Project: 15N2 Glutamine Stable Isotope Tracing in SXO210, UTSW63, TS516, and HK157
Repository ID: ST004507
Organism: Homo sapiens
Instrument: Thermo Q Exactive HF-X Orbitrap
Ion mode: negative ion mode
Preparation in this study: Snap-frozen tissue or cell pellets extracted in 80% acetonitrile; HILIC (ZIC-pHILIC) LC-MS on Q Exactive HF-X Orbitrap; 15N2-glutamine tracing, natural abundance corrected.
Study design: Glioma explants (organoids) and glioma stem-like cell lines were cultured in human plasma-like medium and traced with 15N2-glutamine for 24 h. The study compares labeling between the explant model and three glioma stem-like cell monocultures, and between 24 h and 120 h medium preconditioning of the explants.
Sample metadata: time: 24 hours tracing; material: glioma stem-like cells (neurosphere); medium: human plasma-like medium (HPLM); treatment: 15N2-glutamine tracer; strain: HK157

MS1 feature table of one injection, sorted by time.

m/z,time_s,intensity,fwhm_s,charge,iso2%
166.018,347,2.0e5,7,-,-
141.021,347,6.1e4,5,-,-
307.112,347,4.8e4,9,-,-
212.054,347,3.7e4,5,-,-
506.889,347,3.6e4,11,-,-
130.051,348,3.6e5,7,-,-
140.986,348,1.7e5,16,-,-
482.871,348,5.4e4,36,-,-
203.023,351,5.9e4,16,-,-
162.940,352,7.0e5,6,-,-
101.981,352,1.4e5,21,-,-
265.930,352,1.0e5,13,-,-
305.922,352,6.9e4,12,-,-
321.896,352,5.1e4,13,-,-
130.090,352,4.9e4,8,-,-
219.978,352,4.3e4,11,-,-
337.870,352,3.7e4,13,-,-
223.919,352,3.5e4,12,-,-
347.933,353,1.1e5,13,-,-
363.907,353,8.8e4,12,-,-
281.904,353,6.2e4,11,-,-
147.963,353,5.1e4,8,-,-
164.938,353,4.6e4,11,-,-
403.899,353,4.2e4,14,-,-
289.949,353,3.9e4,12,-,-
183.984,353,3.6e4,14,-,-
148.970,354,7.1e4,8,-,-
249.956,354,7.0e4,11,-,-
157.971,354,6.5e4,13,-,-
331.959,354,6.3e4,13,-,-
350.908,354,4.7e4,7,-,-
445.910,354,4.3e4,13,-,-
366.882,354,3.7e4,7,-,-
143.991,355,5.5e5,19,-,-
103.040,355,5.0e5,8,-,-
159.965,355,8.8e4,16,-,-
379.881,355,4.1e4,11,-,-
109.041,355,4.0e4,30,-,-
363.964,355,3.9e4,13,-,-
156.955,355,3.7e4,8,-,-
141.013,358,1.1e5,28,-,-
119.059,358,6.6e4,50,-,-
246.981,360,2.8e5,130,1,-
450.923,360,5.8e4,73,-,-
72.993,361,8.1e5,42,-,-
203.023,361,7.2e4,8,-,-
524.939,361,7.1e4,9,-,-
111.039,361,3.7e4,34,-,-
229.114,362,4.8e4,21,-,-
141.008,362,4.2e4,34,-,-
105.019,362,3.9e4,27,-,-
157.028,362,3.8e4,5,-,-
141.026,364,4.3e4,20,-,-
166.994,364,4.2e4,22,-,-
242.078,364,4.1e4,9,-,-
323.042,365,6.5e4,11,-,-
241.039,366,7.9e4,11,-,-
151.026,366,5.3e4,8,-,-
168.994,366,5.1e4,23,-,-
307.068,366,5.1e4,12,-,-
171.027,367,7.6e5,4,1,-
160.061,367,1.5e5,6,-,-
292.966,367,6.3e4,8,-,-
99.009,367,6.1e4,41,-,-
116.051,367,4.1e4,9,-,-
308.940,367,3.8e4,8,-,-
189.058,367,3.8e4,6,-,-
211.020,368,1.3e5,7,-,-
225.065,368,1.1e5,11,-,-
285.086,368,1.0e5,12,-,-
247.014,368,1.0e5,7,-,-
193.009,368,8.1e4,7,-,-
320.997,368,7.8e4,25,-,-
157.012,368,7.7e4,5,-,-
133.031,368,6.7e4,7,-,-
248.919,368,5.8e4,6,-,-
301.060,368,4.8e4,12,-,-
357.016,368,4.4e4,7,-,-
271.105,368,3.7e4,36,-,-
293.023,368,3.7e4,7,-,-
201.038,369,5.3e5,6,-,-
186.046,369,4.0e5,6,1,30
174.002,369,1.9e5,7,-,-
129.017,369,1.7e5,8,-,-
217.012,369,1.3e5,6,-,-
290.987,369,1.2e5,8,-,-
115.021,369,1.2e5,7,-,-
171.015,369,9.1e4,8,-,-
275.013,369,9.0e4,8,-,-
208.983,369,8.6e4,6,-,-
226.994,369,8.2e4,8,-,-
146.983,369,7.2e4,7,-,-
231.036,369,6.8e4,7,-,-
374.969,369,6.6e4,8,-,-
253.031,369,6.2e4,8,-,-
190.994,369,5.1e4,5,-,-
372.990,369,4.4e4,9,-,-
112.004,369,3.7e4,8,-,-
548.958,369,3.6e4,36,-,-
148.044,371,3.4e5,8,-,-
140.986,371,2.0e5,12,-,-
230.047,371,1.1e5,7,-,-
233.021,371,1.1e5,9,-,-
224.845,371,9.1e4,19,-,-
384.832,371,6.6e4,20,-,-
390.943,371,5.8e4,8,-,-
329.017,371,3.9e4,7,-,-
336.888,372,3.7e4,86,-,-
110.025,372,3.5e4,39,-,-
384.960,373,6.8e4,6,-,-
376.906,373,6.7e4,27,-,-
368.977,373,5.5e4,20,-,-
202.029,373,4.7e4,78,-,-
236.861,373,3.8e4,46,-,-
158.995,373,3.7e4,27,-,-
548.900,374,4.2e4,41,-,-
344.959,375,2.5e5,105,-,-
169.031,375,1.1e5,32,-,-
203.023,375,8.8e4,9,-,-
482.928,375,7.2e4,35,-,-
334.896,375,6.6e4,18,-,-
540.913,375,4.2e4,34,-,-
384.960,376,6.4e4,11,-,-
390.894,376,3.6e4,50,-,-
328.985,378,1.6e5,102,-,-
466.954,378,6.4e4,36,-,-
384.986,378,5.0e4,16,-,-
146.046,378,3.8e4,8,-,-
498.902,379,5.7e4,34,-,-
262.955,380,4.2e5,118,-,-
278.929,380,1.7e5,111,-,-
400.925,380,1.0e5,36,-,-
141.021,380,5.4e4,15,-,-
442.993,380,4.4e4,73,-,-
307.112,381,6.2e5,9,1,-
166.054,381,4.3e5,54,1,-
158.989,381,2.3e5,112,-,-
263.013,381,1.2e5,57,-,-
173.057,381,7.2e4,20,-,-
373.084,381,6.6e4,11,-,-
365.032,381,5.5e4,14,-,-
416.899,381,5.3e4,42,-,-
338.999,381,4.6e4,20,-,-
132.982,381,4.1e4,88,-,-
389.059,381,3.9e4,9,-,-
329.094,381,3.6e4,8,-,-
201.026,382,7.7e5,42,-,-
201.013,382,1.8e5,7,-,-
564.932,382,4.4e4,28,-,-
256.996,382,4.1e4,18,-,-
198.038,384,1.8e5,8,-,-
141.013,384,1.2e5,57,-,-
442.936,384,1.0e5,70,-,-
237.092,385,4.5e5,4,-,-
141.048,385,1.8e5,43,-,-
360.990,385,1.1e5,46,-,-
168.950,385,9.3e4,16,-,-
157.028,385,4.6e4,20,-,-
125.026,385,4.5e4,27,-,-
136.045,385,3.5e4,84,-,-
74.025,386,1.9e5,12,-,-
141.008,386,4.8e4,8,-,-
141.047,387,1.7e5,22,-,-
120.038,387,1.4e5,158,-,-
150.017,387,5.7e4,16,-,-
168.986,388,1.2e5,19,-,-
294.037,388,3.9e4,6,-,-
265.081,388,3.9e4,8,-,-
154.049,389,8.0e4,9,-,-
105.019,389,6.8e4,25,-,-
317.998,389,6.5e4,9,-,-
278.062,389,6.4e4,8,-,-
384.985,389,4.3e4,13,-,-
354.049,389,3.8e4,6,-,-
374.137,389,3.6e4,9,-,-
199.034,391,3.5e5,9,1,-
251.101,391,3.0e5,7,1,-
151.061,391,2.9e5,9,-,-
212.033,391,2.4e5,9,-,-
155.010,391,2.1e5,7,-,-
140.986,391,1.9e5,6,-,-
256.068,391,1.4e5,8,-,-
172.015,391,1.2e5,10,-,-
272.046,391,1.1e5,9,-,-
198.075,391,1.0e5,8,-,-
282.085,391,6.6e4,12,-,-
215.008,391,5.8e4,9,-,-
267.075,391,5.5e4,5,-,-
236.052,391,5.5e4,7,-,-
384.027,391,4.3e4,7,-,-
333.972,391,4.3e4,7,-,-
302.024,391,3.8e4,12,-,-
294.120,391,3.8e4,7,-,-
318.055,391,3.5e4,6,-,-
196.073,392,2.0e5,9,-,-
400.001,392,8.0e4,7,-,-
182.044,392,7.1e4,7,-,-
415.975,392,4.3e4,9,-,-
142.975,393,2.6e5,25,-,-
146.046,393,1.6e5,6,-,-
202.988,393,6.3e4,26,-,-
187.010,393,5.2e4,25,-,-
174.012,393,4.8e4,8,-,-
105.019,394,1.0e5,7,-,-
176.056,394,7.3e4,7,-,-
255.016,394,4.8e4,30,-,-
185.995,395,7.8e5,26,-,-
102.020,395,3.2e5,7,-,-
210.038,395,1.3e5,15,-,-
385.115,395,6.1e4,32,-,-
168.994,395,6.0e4,34,-,-
138.020,395,5.1e4,28,-,-
384.986,395,5.1e4,19,-,-
209.011,395,4.5e4,15,-,-
232.020,395,3.9e4,14,-,-
213.013,396,1.1e5,7,-,-
242.052,396,8.7e4,10,-,-
384.835,396,5.6e4,10,-,-
79.957,396,3.6e4,13,-,-
168.987,398,1.2e5,6,-,-
237.099,399,6.7e4,13,-,-
385.111,399,6.4e4,16,-,-
413.017,399,3.8e4,9,-,-
388.116,399,3.7e4,8,-,-
322.069,400,5.1e5,7,1,-
338.043,400,1.7e5,7,-,-
237.086,400,9.7e4,9,-,-
396.985,400,7.2e4,13,-,-
138.031,400,4.1e4,26,-,-
381.069,400,3.7e4,9,-,-
140.986,401,1.8e5,12,-,-
397.043,401,9.5e4,9,-,-
311.024,401,8.5e4,9,-,-
381.011,401,7.0e4,15,-,-
537.031,401,5.6e4,7,-,-
335.060,401,5.3e4,9,-,-
119.037,401,4.2e4,10,-,-
519.155,401,3.9e4,6,-,-
313.022,401,3.8e4,5,-,-
303.063,401,3.5e4,7,-,-
201.026,402,7.5e5,9,1,14
335.069,402,4.2e5,8,1,-
275.048,402,3.9e5,8,1,6
497.173,402,3.5e5,6,1,-
295.050,402,2.2e5,10,-,-
341.077,402,2.1e5,9,-,-
513.147,402,1.7e5,7,-,-
401.098,402,1.7e5,8,-,-
357.051,402,1.6e5,8,-,-
439.054,402,1.5e5,8,-,-
143.021,402,1.0e5,95,-,-
417.072,402,9.4e4,10,-,-
521.057,402,8.6e4,10,-,-
297.047,402,7.4e4,8,-,-
505.083,402,6.1e4,9,-,-
238.091,402,6.0e4,7,-,-
238.089,402,5.9e4,8,-,-
463.015,402,5.8e4,13,-,-
523.036,402,5.4e4,9,-,-
539.010,402,5.0e4,7,-,-
125.026,402,4.5e4,8,-,-
141.008,402,4.0e4,27,-,-
475.191,402,3.8e4,6,-,-
579.176,402,3.6e4,7,-,-
257.058,403,1.1e5,9,-,-
423.080,403,1.0e5,10,-,-
79.957,403,6.5e4,9,-,-
478.988,403,4.8e4,15,-,-
455.028,403,4.5e4,7,-,-
619.034,403,4.2e4,7,-,-
395.081,403,3.9e4,8,-,-
605.040,403,3.6e4,8,-,-
141.048,404,1.9e5,17,-,-
181.016,404,1.5e5,19,-,-
458.910,404,5.8e4,26,-,-
141.026,404,4.1e4,20,-,-
209.005,406,3.8e4,16,-,-
195.014,406,3.7e4,16,-,-
187.073,406,3.7e4,6,-,-
201.026,407,8.2e5,7,1,13
99.006,407,3.3e5,134,-,-
426.962,407,1.3e5,28,-,-
345.016,407,1.0e5,27,-,-
168.994,407,5.8e4,6,-,-
387.027,407,5.6e4,19,-,-
458.967,407,4.9e4,20,-,-
384.985,407,4.5e4,16,-,-
606.942,407,3.9e4,15,-,-
418.975,407,3.9e4,21,-,-
229.043,407,3.8e4,19,-,-
72.993,408,7.8e5,14,-,-
185.995,408,6.6e5,12,-,-
128.010,408,4.5e5,66,-,-
223.020,408,2.7e5,75,-,-
174.992,408,1.9e5,24,-,-
299.007,408,1.2e5,20,-,-
305.023,408,1.1e5,23,-,-
232.979,408,1.1e5,58,-,-
278.987,408,8.3e4,28,-,-
410.988,408,8.0e4,23,-,-
376.964,408,6.6e4,22,-,-
403.001,408,5.8e4,17,-,-
187.010,408,5.2e4,13,-,-
276.943,408,3.8e4,30,-,-
230.032,409,2.2e5,26,1,-
220.119,409,1.4e5,7,-,-
238.994,409,1.0e5,91,-,-
174.955,409,7.4e4,37,-,-
365.032,409,6.5e4,16,-,-
336.971,409,3.5e4,21,-,-
127.001,410,6.9e5,11,1,-
180.067,410,6.3e5,5,-,-
360.933,410,1.9e5,70,-,-
157.994,410,1.2e5,124,-,-
202.988,410,5.8e4,16,-,-
228.049,410,5.7e4,6,-,-
183.028,410,4.9e4,6,-,-
463.011,410,3.6e4,11,-,-
294.961,410,3.5e4,97,-,-
72.993,411,7.0e5,47,-,-
142.975,411,1.6e5,17,-,-
170.997,413,1.8e5,9,-,-
230.045,413,8.9e4,85,-,-
157.037,413,8.7e4,7,-,-
278.044,413,8.0e4,9,-,-
105.019,413,7.0e4,12,-,-
137.036,413,6.8e4,8,-,-
87.020,413,6.2e4,62,-,-
382.029,413,6.1e4,9,-,-
156.998,413,5.2e4,28,-,-
262.070,414,1.9e5,9,1,-
202.049,414,1.7e5,8,-,-
173.957,414,1.1e5,37,1,-
284.052,414,9.9e4,9,-,-
127.004,414,5.4e4,13,-,-
99.009,414,4.6e4,14,-,-
238.025,414,4.2e4,8,-,-
360.131,414,3.8e4,6,-,-
176.057,414,3.7e4,15,-,-
300.026,415,9.5e4,8,-,-
218.023,415,9.0e4,9,-,-
265.044,415,5.3e4,6,-,-
344.073,415,4.2e4,6,-,-
156.954,415,3.5e4,25,-,-
102.020,416,2.6e5,9,-,-
508.965,416,6.4e4,19,-,-
141.048,418,1.4e5,11,-,-
385.113,418,6.3e4,16,-,-
157.028,418,3.9e4,20,-,-
169.031,420,9.2e4,25,-,-
143.991,421,2.1e5,20,-,-
168.986,421,6.3e4,6,-,-
336.888,421,4.0e4,28,-,-
384.985,422,6.3e4,37,-,-
336.945,422,4.0e4,15,-,-
162.940,423,7.8e4,13,-,-
101.981,423,5.8e4,21,-,-
132.923,423,5.6e4,36,-,-
235.954,423,4.8e4,18,-,-
336.899,423,3.7e4,14,-,-
152.996,424,4.9e5,4,-,-
168.949,424,1.1e5,14,-,-
89.026,424,3.5e4,11,-,-
102.056,426,6.9e5,8,-,-
254.885,426,4.3e4,25,-,-
145.062,426,3.8e4,14,-,-
94.981,427,6.6e5,13,-,-
168.985,427,7.9e4,26,-,-
234.999,427,7.6e4,6,-,-
174.978,427,7.1e4,5,-,-
169.030,428,1.1e5,15,-,-
210.955,428,4.0e4,6,-,-
340.924,428,3.6e4,27,-,-
109.041,429,3.5e4,28,-,-
230.032,430,2.3e5,21,-,-
398.037,431,1.8e5,9,-,-
382.063,431,1.7e5,7,-,-
373.992,431,1.5e5,9,-,-
360.081,431,1.3e5,9,-,-
300.060,431,7.1e4,10,-,-
376.055,431,6.9e4,9,-,-
297.026,431,4.3e4,9,-,-
278.078,433,8.3e5,8,1,-
415.139,433,3.5e5,6,1,-
294.052,433,2.6e5,8,-,-
431.112,433,1.6e5,5,-,-
281.052,433,1.1e5,9,-,-
393.157,433,1.1e5,5,-,-
358.018,433,9.5e4,9,-,-
480.040,433,8.5e4,7,-,-
414.011,433,8.2e4,8,-,-
272.004,433,7.7e4,8,-,-
316.034,433,7.4e4,9,-,-
473.098,433,5.3e4,5,-,-
375.990,433,4.8e4,12,-,-
464.066,433,4.4e4,8,-,-
440.022,433,4.2e4,6,-,-
360.016,433,4.2e4,8,-,-
171.066,433,4.0e4,31,-,-
236.067,433,3.7e4,7,-,-
